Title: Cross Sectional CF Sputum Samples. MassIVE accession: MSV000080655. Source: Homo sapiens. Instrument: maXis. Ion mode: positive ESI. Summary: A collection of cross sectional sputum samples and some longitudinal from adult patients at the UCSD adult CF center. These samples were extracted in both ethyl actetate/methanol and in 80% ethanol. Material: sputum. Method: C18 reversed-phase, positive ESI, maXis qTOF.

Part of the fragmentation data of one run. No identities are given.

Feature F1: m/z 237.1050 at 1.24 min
mass 69.8890, y 128;
mass 79.0146, y 137;
mass 80.0131, y 135;
mass 81.0088, y 128;
mass 84.0403, y 280;
mass 91.0276, y 116;
mass 93.0307, y 126;
mass 103.0217, y 284;
mass 106.0797, y 80;
mass 107.0157, y 76;
mass 109.9922, y 103;
mass 110.0371, y 137;
mass 115.0245, y 160;
mass 118.0326, y 202;
mass 119.0168, y 101;
mass 120.0491, y 999;
mass 121.9590, y 120;
mass 122.0556, y 105;
mass 129.0782, y 164;
mass 131.0169, y 93;
mass 136.0626, y 141;
mass 163.9450, y 97;
mass 165.0364, y 124;
mass 166.0623, y 143;
mass 166.0956, y 118;
mass 196.0453, y 78;
mass 202.0620, y 118;
mass 229.0312, y 61

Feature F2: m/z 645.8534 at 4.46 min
mass 86.0549, y 115;
mass 102.0202, y 91;
mass 104.0192, y 132;
mass 114.0226, y 136;
mass 132.0751, y 94;
mass 197.1688, y 90;
mass 217.1147, y 231;
mass 218.0929, y 100;
mass 228.0793, y 168;
mass 229.1351, y 999;
mass 230.1404, y 137;
mass 245.1155, y 116;
mass 246.0936, y 130;
mass 247.1114, y 88;
mass 287.1584, y 100;
mass 315.1544, y 223;
mass 346.1995, y 96;
mass 357.1677, y 103;
mass 442.2681, y 108;
mass 467.2605, y 101;
mass 485.2657, y 98;
mass 494.2581, y 90;
mass 510.2498, y 104;
mass 549.8013, y 97;
mass 599.3401, y 95;
mass 612.3713, y 94;
mass 636.8419, y 145;
mass 645.8531, y 278

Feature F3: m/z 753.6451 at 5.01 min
mass 86.0585, y 430;
mass 101.0375, y 152;
mass 120.0354, y 236;
mass 136.0477, y 791;
mass 149.0986, y 152;
mass 155.0740, y 162;
mass 169.1092, y 171;
mass 187.0479, y 158;
mass 187.1193, y 343;
mass 200.1195, y 214;
mass 215.1219, y 341;
mass 283.1123, y 261;
mass 284.1203, y 193;
mass 331.1816, y 179;
mass 337.0922, y 372;
mass 337.1817, y 204;
mass 343.1863, y 173;
mass 361.2628, y 458;
mass 362.2682, y 236;
mass 391.2762, y 183;
mass 396.1556, y 206;
mass 424.2903, y 156;
mass 437.1848, y 999;
mass 438.1904, y 280;
mass 439.1952, y 173;
mass 611.5358, y 214;
mass 628.1307, y 175;
mass 750.5403, y 181

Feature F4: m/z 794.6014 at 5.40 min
mass 86.0726, y 46;
mass 95.0582, y 43;
mass 100.9373, y 44;
mass 104.0734, y 112;
mass 131.0853, y 37;
mass 136.0488, y 37;
mass 164.1973, y 39;
mass 169.8191, y 39;
mass 184.0513, y 999;
mass 185.0549, y 101;
mass 185.0777, y 47;
mass 194.9807, y 37;
mass 204.0737, y 43;
mass 296.2029, y 39;
mass 305.2733, y 39;
mass 311.1122, y 38;
mass 340.2810, y 65;
mass 370.1964, y 46;
mass 381.2917, y 39;
mass 391.7976, y 46;
mass 477.3069, y 46;
mass 484.2527, y 40;
mass 497.2328, y 38;
mass 516.2690, y 43;
mass 522.3349, y 41;
mass 587.7335, y 46;
mass 732.3621, y 43;
mass 794.6004, y 101

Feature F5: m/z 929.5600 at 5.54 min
mass 104.0738, y 250;
mass 184.0522, y 68;
mass 231.0487, y 65;
mass 278.1339, y 53;
mass 313.2613, y 58;
mass 314.2514, y 58;
mass 339.2778, y 127;
mass 339.3208, y 114;
mass 385.2420, y 57;
mass 406.2959, y 54;
mass 433.2230, y 117;
mass 454.2827, y 88;
mass 455.3034, y 55;
mass 459.2433, y 211;
mass 460.2481, y 108;
mass 461.2389, y 55;
mass 476.2663, y 134;
mass 477.2719, y 107;
mass 480.2990, y 92;
mass 496.3339, y 193;
mass 497.3614, y 56;
mass 508.2333, y 58;
mass 518.3166, y 999;
mass 519.3190, y 435;
mass 519.3730, y 54;
mass 519.4108, y 68;
mass 520.3112, y 58;
mass 690.2333, y 60

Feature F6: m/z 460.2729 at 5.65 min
mass 84.0057, y 104;
mass 97.0299, y 150;
mass 109.0674, y 116;
mass 120.9330, y 109;
mass 145.9696, y 107;
mass 146.0311, y 105;
mass 151.0276, y 104;
mass 154.9873, y 102;
mass 164.1793, y 104;
mass 176.9687, y 653;
mass 177.9772, y 268;
mass 194.9685, y 112;
mass 198.9847, y 119;
mass 234.9694, y 131;
mass 244.2382, y 118;
mass 270.9166, y 109;
mass 320.2460, y 114;
mass 337.2583, y 116;
mass 339.2851, y 107;
mass 343.1802, y 124;
mass 346.0330, y 105;
mass 346.3844, y 112;
mass 365.8115, y 102;
mass 399.2156, y 147;
mass 417.2288, y 999;
mass 418.2352, y 354;
mass 419.2421, y 258;
mass 460.2725, y 162

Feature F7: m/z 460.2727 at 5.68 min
mass 80.9408, y 106;
mass 85.9656, y 112;
mass 91.0181, y 101;
mass 98.9512, y 120;
mass 99.0086, y 101;
mass 105.0378, y 155;
mass 120.9328, y 201;
mass 136.9012, y 106;
mass 138.0039, y 122;
mass 145.9687, y 96;
mass 172.9294, y 105;
mass 176.9237, y 96;
mass 176.9677, y 728;
mass 177.1062, y 115;
mass 194.9771, y 221;
mass 201.1192, y 105;
mass 215.9750, y 103;
mass 220.0230, y 112;
mass 261.9829, y 110;
mass 279.2156, y 118;
mass 350.0460, y 117;
mass 399.2166, y 146;
mass 417.2288, y 999;
mass 418.2305, y 391;
mass 419.2325, y 158;
mass 420.2316, y 101;
mass 435.1323, y 113;
mass 453.2142, y 136

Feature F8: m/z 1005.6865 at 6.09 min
mass 104.0726, y 82;
mass 184.0497, y 75;
mass 304.2870, y 34;
mass 341.2911, y 34;
mass 506.3537, y 36;
mass 524.3654, y 999;
mass 525.3693, y 343;
mass 526.3724, y 112;
mass 527.3624, y 44;
mass 546.3481, y 39

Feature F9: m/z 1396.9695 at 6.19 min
mass 86.0596, y 83;
mass 184.0525, y 94;
mass 295.1325, y 68;
mass 337.2618, y 74;
mass 341.7270, y 73;
mass 362.0871, y 75;
mass 406.1552, y 70;
mass 457.0437, y 80;
mass 466.3221, y 999;
mass 466.4186, y 74;
mass 466.5273, y 67;
mass 467.3246, y 293;
mass 468.3267, y 140;
mass 488.2830, y 84;
mass 524.3739, y 76;
mass 563.2366, y 73;
mass 611.5360, y 71;
mass 703.5861, y 92;
mass 725.5608, y 120;
mass 782.5518, y 124;
mass 786.5997, y 71;
mass 796.6428, y 68;
mass 812.6196, y 78;
mass 817.5823, y 76;
mass 830.5750, y 70;
mass 891.4916, y 143;
mass 931.6341, y 202;
mass 932.6585, y 68

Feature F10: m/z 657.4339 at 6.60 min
mass 101.0242, y 47;
mass 149.0320, y 57;
mass 161.0546, y 81;
mass 163.0870, y 95;
mass 201.0658, y 37;
mass 219.1552, y 220;
mass 220.1580, y 54;
mass 259.1527, y 97;
mass 260.1543, y 42;
mass 267.1068, y 850;
mass 268.1160, y 119;
mass 285.1223, y 54;
mass 323.1722, y 999;
mass 324.1749, y 238;
mass 325.1807, y 52;
mass 379.2412, y 69;
mass 415.1665, y 170;
mass 416.1763, y 52;
mass 433.1768, y 213;
mass 434.1798, y 52;
mass 471.2314, y 231;
mass 472.2391, y 42;
mass 475.3661, y 50;
mass 489.2414, y 109;
mass 527.2946, y 199;
mass 528.3001, y 103;
mass 545.3129, y 44;
mass 583.3655, y 37

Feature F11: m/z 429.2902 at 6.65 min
mass 95.0492, y 176;
mass 106.0429, y 181;
mass 118.0448, y 140;
mass 130.0537, y 118;
mass 133.0642, y 101;
mass 139.0524, y 113;
mass 159.0635, y 128;
mass 164.0622, y 109;
mass 165.0694, y 130;
mass 177.0693, y 128;
mass 179.0804, y 116;
mass 184.0418, y 106;
mass 199.1756, y 99;
mass 223.1928, y 130;
mass 281.1391, y 145;
mass 296.2678, y 113;
mass 298.7745, y 142;
mass 321.2217, y 154;
mass 322.3272, y 99;
mass 355.3626, y 130;
mass 369.3373, y 145;
mass 408.4106, y 138;
mass 409.4199, y 116;
mass 427.3014, y 164;
mass 427.3466, y 106;
mass 427.4534, y 104;
mass 427.7782, y 104;
mass 429.2870, y 999

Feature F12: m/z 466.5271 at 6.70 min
mass 66.0457, y 20;
mass 79.0164, y 22;
mass 81.0160, y 22;
mass 81.0303, y 23;
mass 107.0507, y 37;
mass 167.0759, y 31;
mass 182.1344, y 22;
mass 212.9760, y 20;
mass 214.2051, y 20;
mass 214.2341, y 24;
mass 215.2364, y 21;
mass 226.1937, y 20;
mass 242.2330, y 27;
mass 242.2674, y 46;
mass 243.2659, y 40;
mass 252.8574, y 27;
mass 278.3028, y 22;
mass 281.1457, y 20;
mass 287.3228, y 27;
mass 311.7294, y 29;
mass 312.2702, y 21;
mass 319.1864, y 21;
mass 337.2693, y 22;
mass 359.3536, y 24;
mass 376.8055, y 22;
mass 449.2359, y 22;
mass 462.6753, y 24;
mass 466.5283, y 999
